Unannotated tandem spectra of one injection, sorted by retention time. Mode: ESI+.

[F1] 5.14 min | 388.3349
129.072 5
167.000 5
169.113 6
255.218 47
256.221 8
269.233 100
270.236 16
299.150 7
347.193 5
388.334 5

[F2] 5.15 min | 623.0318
269.923 5
287.935 4
289.931 7
290.914 4
329.949 5
331.944 14
351.951 10
353.947 4
373.957 5
393.963 24
395.958 4
413.971 16
415.966 14
455.983 21
457.979 7
475.990 24
477.985 42
478.983 4
540.004 100
541.006 9
558.015 34
623.031 84

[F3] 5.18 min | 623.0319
125.965 5
269.924 4
289.931 7
290.915 5
291.926 4
329.949 5
331.944 12
333.941 4
351.950 8
353.947 5
393.964 22
395.959 6
413.970 15
415.966 14
455.983 19
457.978 7
475.990 22
477.986 37
540.004 100
541.007 9
558.015 31
623.031 81

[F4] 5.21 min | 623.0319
125.964 4
269.923 5
287.935 4
289.931 9
290.915 4
291.928 5
329.948 5
331.944 14
351.951 9
353.947 5
373.957 5
393.964 26
413.970 15
415.966 13
455.983 21
457.980 5
475.989 24
477.985 41
540.003 100
541.007 9
558.015 33
623.032 76

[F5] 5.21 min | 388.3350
70.030 2
85.070 1
88.042 4
114.063 10
132.076 69
133.079 4
150.088 5
283.250 100
284.253 25
285.255 2
388.334 11

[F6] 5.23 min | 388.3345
70.030 3
81.035 1
85.070 2
88.043 4
95.051 1
114.063 9
132.076 71
133.078 5
134.080 1
150.087 5
283.250 100
284.254 24
285.259 3
388.334 10

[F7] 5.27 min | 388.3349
70.031 3
88.043 4
95.054 1
109.073 1
114.064 5
115.065 2
132.075 57
133.079 6
150.090 6
207.011 2
225.026 2
283.250 100
284.254 16
299.046 2
388.333 14

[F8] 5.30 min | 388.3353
70.031 3
88.044 3
95.054 3
114.062 10
129.078 4
132.076 72
133.080 5
150.088 5
167.034 8
207.015 9
223.046 9
224.047 4
225.027 32
226.027 6
227.026 5
281.034 3
283.024 3
283.250 100
284.252 24
299.050 9
300.042 3
388.330 13

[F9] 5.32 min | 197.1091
70.029 32
72.047 8
98.030 56
98.944 5
100.046 9
124.085 25
136.074 12
149.086 5
152.083 5
153.043 20
154.049 100
169.111 26
180.081 6
197.109 43

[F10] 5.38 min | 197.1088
70.030 56
72.046 11
91.022 5
98.029 49
100.046 7
109.060 5
111.996 5
124.085 28
125.043 6
126.050 5
127.059 5
141.111 11
149.084 6
153.042 30
154.050 100
155.057 6
169.111 16
195.090 5
197.108 24

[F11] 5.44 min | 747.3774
129.074 2
131.007 3
155.061 2
195.063 2
211.059 3
263.125 2
300.102 3
517.275 5
535.285 2
537.295 4
568.292 5
691.315 4
730.375 4
747.376 100

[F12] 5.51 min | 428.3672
81.035 2
83.052 2
95.055 1
97.072 3
99.015 2
121.073 1
123.089 1
135.092 2
211.128 2
295.250 2
309.267 100
310.271 22
311.279 5
324.317 2
428.367 6

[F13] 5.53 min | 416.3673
71.052 1
95.055 2
109.071 1
283.251 22
284.252 3
285.254 1
297.267 100
298.270 26
299.273 2
416.364 8

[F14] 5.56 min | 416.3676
71.051 1
83.052 1
95.054 3
109.073 2
119.057 1
283.250 100
284.254 24
285.254 2
297.267 88
298.271 22
299.274 2
416.366 9

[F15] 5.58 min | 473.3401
149.110 5
251.032 10
307.097 14
363.162 8
471.305 5
473.340 100

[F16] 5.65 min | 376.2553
86.027 31
98.029 5
117.042 24
118.045 4
119.058 48
120.061 5
131.060 23
133.076 7
143.061 9
145.077 100
146.081 13
157.078 17
159.094 74
160.097 8
171.094 9
185.111 26
186.116 5
230.139 3
249.150 9
270.177 5
374.237 5
376.254 37

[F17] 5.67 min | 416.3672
70.029 1
88.043 4
95.055 1
109.072 1
114.063 10
115.065 1
132.076 74
133.079 7
150.089 9
251.030 6
283.250 7
284.252 2
297.269 2
307.098 2
311.283 100
312.287 29
313.290 3
416.367 22

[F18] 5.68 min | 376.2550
86.028 14
91.023 2
98.030 3
115.026 2
117.042 23
118.045 2
119.058 48
120.061 7
129.042 3
131.059 12
133.076 2
143.060 3
145.076 100
146.080 16
157.078 5
159.094 44
160.097 6
171.095 3
185.111 6
204.155 2
249.147 3
376.257 6

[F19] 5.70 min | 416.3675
70.029 3
88.043 7
114.063 10
132.076 81
133.079 5
150.088 7
251.030 4
283.248 6
297.267 3
307.101 1
311.283 100
312.286 25
313.288 3
416.366 17

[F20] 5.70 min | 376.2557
86.027 20
91.024 5
98.029 2
115.026 2
117.042 28
118.045 2
119.057 83
120.061 8
129.044 3
131.059 20
132.064 2
143.061 3
145.076 100
146.080 18
157.080 3
159.093 62
160.098 10
171.097 3
185.112 9
186.116 2
230.137 3
376.258 6

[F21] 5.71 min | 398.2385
283.251 3
297.271 3
398.237 100

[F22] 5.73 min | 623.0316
125.965 4
269.922 5
287.934 4
289.931 8
291.927 4
329.947 4
331.944 12
351.951 9
353.946 6
373.954 4
393.963 23
413.970 14
415.966 13
455.982 20
457.977 7
475.990 20
477.985 36
478.985 4
540.004 100
541.005 9
558.015 31
623.031 86

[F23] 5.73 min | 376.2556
86.027 19
91.023 9
98.029 3
115.026 5
117.042 31
118.046 3
119.058 69
120.061 8
129.043 4
130.051 2
131.060 14
132.063 2
133.074 2
143.060 5
145.076 100
146.080 20
157.077 7
159.093 55
160.097 7
185.111 3
249.149 3
376.259 5

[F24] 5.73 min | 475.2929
97.070 1
147.093 3
174.995 1
251.031 100
252.036 16
253.036 2
269.044 3
307.098 94
308.102 23
309.106 4
311.285 2
325.112 2
326.117 2
363.163 59
364.167 20
365.177 2
381.171 1
419.228 3
420.232 3

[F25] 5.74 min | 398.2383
129.073 4
283.248 11
297.268 10
398.239 100

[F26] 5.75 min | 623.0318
269.923 4
287.935 4
289.931 6
290.915 4
331.944 11
351.951 9
353.947 5
393.963 22
413.970 15
415.965 11
455.983 19
457.978 6
475.991 22
477.985 37
540.004 100
541.007 9
558.014 31
623.032 87

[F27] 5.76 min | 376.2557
86.027 23
91.022 4
115.026 5
117.043 19
118.047 3
119.058 74
120.060 8
129.044 4
130.051 3
131.059 14
133.076 4
143.061 3
145.076 100
146.081 12
159.093 43
160.097 7
173.109 3
185.112 4
195.065 3
204.153 4
249.149 2
376.259 4

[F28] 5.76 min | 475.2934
105.003 3
162.080 2
195.067 3
245.046 2
251.031 100
252.036 12
269.044 2
285.001 2
307.098 65
308.100 21
311.284 3
363.162 54
364.168 13
365.169 2
419.232 3
420.231 2

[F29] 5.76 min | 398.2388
181.074 6
197.114 7
283.252 14
297.267 12
398.236 100

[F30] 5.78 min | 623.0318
269.923 5
287.935 4
289.931 8
290.914 5
291.926 5
329.947 4
331.943 11
351.949 8
353.946 6
373.957 5
393.963 24
395.957 4
413.971 15
415.967 14
455.983 18
457.978 7
475.989 21
477.985 39
540.004 100
541.005 9
558.015 34
623.032 89

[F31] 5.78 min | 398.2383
282.267 10
283.253 15
340.344 12
398.238 100

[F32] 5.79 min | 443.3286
70.030 5
120.054 3
183.126 4
229.134 3
309.269 14
310.265 5
311.286 4
323.281 3
443.329 100

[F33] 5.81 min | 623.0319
125.965 4
287.935 4
289.930 8
290.913 4
291.926 4
331.943 12
351.951 9
353.947 4
373.956 4
393.964 25
395.960 5
413.970 13
415.966 13
455.983 21
457.979 6
475.990 22
477.986 37
478.982 4
540.003 100
541.006 9
558.015 32
623.031 82

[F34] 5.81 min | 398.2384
112.047 15
159.092 14
254.138 16
283.255 16
297.272 14
398.237 100

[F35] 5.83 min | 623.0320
269.923 5
287.934 4
289.931 6
290.916 4
291.926 4
329.946 4
331.944 11
351.951 8
353.947 4
373.956 4
393.964 21
395.961 4
413.971 15
415.965 11
455.983 18
457.978 7
475.989 21
477.985 38
540.004 100
541.005 8
558.015 33
623.032 83

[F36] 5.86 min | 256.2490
74.026 1
83.053 1
88.043 10
93.041 1
95.054 2
102.060 8
116.078 3
130.098 2
130.975 2
144.116 3
158.129 2
200.183 2
256.249 100

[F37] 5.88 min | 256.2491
74.028 3
88.044 14
100.049 2
102.062 10
116.079 5
130.095 4
130.977 4
256.249 100

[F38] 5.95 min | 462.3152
223.046 3
225.028 4
299.045 5
350.186 13
351.190 3
459.344 3
460.342 3
462.315 100

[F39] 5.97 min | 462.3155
238.052 3
299.062 3
350.188 15
459.305 3
459.347 6
460.359 3
462.315 100

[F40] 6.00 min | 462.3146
120.052 3
171.114 3
225.025 7
299.045 5
350.186 6
459.309 3
459.352 5
462.314 100

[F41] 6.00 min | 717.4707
109.071 2
123.088 2
176.969 3
194.983 100
195.987 5
196.987 3
299.250 2
401.200 2
475.233 2
523.469 21
524.472 7
525.472 4
535.472 3
545.454 3
546.451 2
717.473 17

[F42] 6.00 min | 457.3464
173.061 3
337.305 4
457.345 100

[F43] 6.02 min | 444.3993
81.037 1
95.056 2
152.046 1
153.048 1
154.061 1
171.117 2
182.059 2
311.283 100
312.287 27
313.285 3
325.299 13
326.302 2
444.400 6

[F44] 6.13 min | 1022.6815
86.064 17
199.161 13
227.159 32
245.171 14
328.176 27
338.225 24
342.193 13
356.234 19
441.264 57
451.311 23
455.286 12
469.323 31
554.352 15
564.399 14
582.410 35
667.436 12
681.479 15
685.451 100
686.454 36
909.594 18
1004.672 13
1022.684 70

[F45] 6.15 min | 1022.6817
86.063 14
199.161 16
227.157 31
245.169 15
328.177 22
338.222 30
356.235 22
441.266 53
451.311 25
455.283 13
459.276 14
469.324 34
554.351 22
564.398 15
582.411 33
583.413 12
681.480 16
685.451 100
686.454 39
697.438 16
909.598 16
1022.681 86

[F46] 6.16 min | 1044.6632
523.463 1
707.432 1
800.481 1
1044.662 100

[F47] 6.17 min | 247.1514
83.031 5
98.029 13
120.052 22
124.060 100
125.064 8
148.063 22
154.050 21
165.092 15

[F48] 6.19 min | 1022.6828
86.065 12
227.158 28
229.099 12
245.170 12
328.175 14
338.224 20
342.192 17
356.236 20
360.205 15
441.265 42
451.312 19
469.322 34
554.352 17
564.399 16
582.411 33
667.440 13
685.451 100
686.453 38
687.457 16
697.441 16
909.588 16
1022.681 62

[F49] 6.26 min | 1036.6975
86.064 10
227.158 24
245.170 10
328.178 20
342.192 12
352.239 22
360.204 12
370.250 16
441.266 42
442.269 10
465.328 19
483.339 27
554.354 15
578.414 13
596.426 26
685.450 100
686.454 36
687.457 10
695.497 14
923.610 12
1018.691 10
1036.696 81

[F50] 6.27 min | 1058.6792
1058.679 100

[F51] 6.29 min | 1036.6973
86.064 12
227.159 27
229.101 14
245.169 14
328.176 21
342.194 13
352.239 23
360.205 16
370.252 16
441.266 47
442.267 11
465.325 22
483.338 33
554.353 18
578.415 15
596.428 29
597.431 12
685.451 100
686.455 38
695.497 13
923.610 13
1036.697 88

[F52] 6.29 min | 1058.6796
707.439 1
1058.679 100

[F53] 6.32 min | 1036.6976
86.063 16
199.161 12
227.159 30
229.102 12
328.176 22
342.192 16
352.239 28
360.206 15
370.250 15
441.267 46
465.331 20
483.340 25
554.352 14
578.418 13
596.424 33
685.450 100
686.456 42
695.495 14
711.458 12
923.610 16
1018.688 15
1036.697 91

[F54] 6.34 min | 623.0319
269.924 5
287.935 4
289.932 9
290.915 5
291.927 4
329.947 4
331.944 13
333.940 5
351.950 9
353.946 5
373.956 5
393.964 22
413.970 15
415.966 14
455.983 20
457.978 7
475.989 22
477.985 38
540.004 100
541.006 9
558.015 32
623.032 84

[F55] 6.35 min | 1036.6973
201.104 12
227.158 20
245.171 11
328.177 21
342.194 14
352.240 24
360.206 11
370.253 20
441.267 53
459.273 9
465.328 13
483.342 24
554.350 9
578.413 13
596.423 21
685.452 100
686.453 26
695.491 12
711.449 14
923.617 16
1018.686 11
1036.697 93

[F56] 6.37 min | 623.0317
125.965 5
269.922 4
287.935 5
289.930 7
290.915 5
329.947 5
331.943 14
351.951 9
353.948 6
373.956 4
393.963 26
395.960 5
413.971 16
415.967 14
455.983 21
457.979 6
475.990 23
477.985 38
540.004 100
541.006 10
558.015 34
623.031 76

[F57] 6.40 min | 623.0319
287.936 4
289.930 6
290.914 4
291.926 5
329.948 5
331.944 12
333.939 4
351.951 9
353.946 6
373.957 4
393.964 23
413.970 16
415.966 14
455.982 21
457.979 7
475.990 24
477.985 41
478.983 4
540.004 100
541.007 10
558.016 35
623.032 83

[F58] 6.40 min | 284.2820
83.051 3
88.043 10
97.070 3
102.062 9
109.073 3
111.054 3
116.080 4
172.150 4
282.216 3
284.282 100

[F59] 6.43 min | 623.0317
125.964 4
269.923 4
289.931 7
290.914 5
291.926 4
331.943 12
333.940 4
351.951 9
353.946 5
373.957 4
393.963 24
395.959 4
413.970 15
415.965 13
455.983 20
457.979 6
475.989 24
477.985 41
540.004 100
541.006 12
558.014 34
623.031 81

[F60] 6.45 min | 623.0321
269.923 5
287.935 5
289.931 7
290.915 4
291.927 5
311.937 4
331.944 12
333.940 4
351.951 8
353.948 5
373.956 4
393.964 24
413.970 16
415.967 15
455.984 18
457.979 7
475.990 23
477.985 38
540.005 100
541.006 9
558.016 30
623.032 77

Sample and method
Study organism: Skin microbe isolates
MS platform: impact HD
Medium: TSB
Extract: SPE HLB, 100% MeOH elution
Material: culture extract of skin isolate
Setting: human skin isolate
Title: Human Skin Microbiome Isolates
Tags: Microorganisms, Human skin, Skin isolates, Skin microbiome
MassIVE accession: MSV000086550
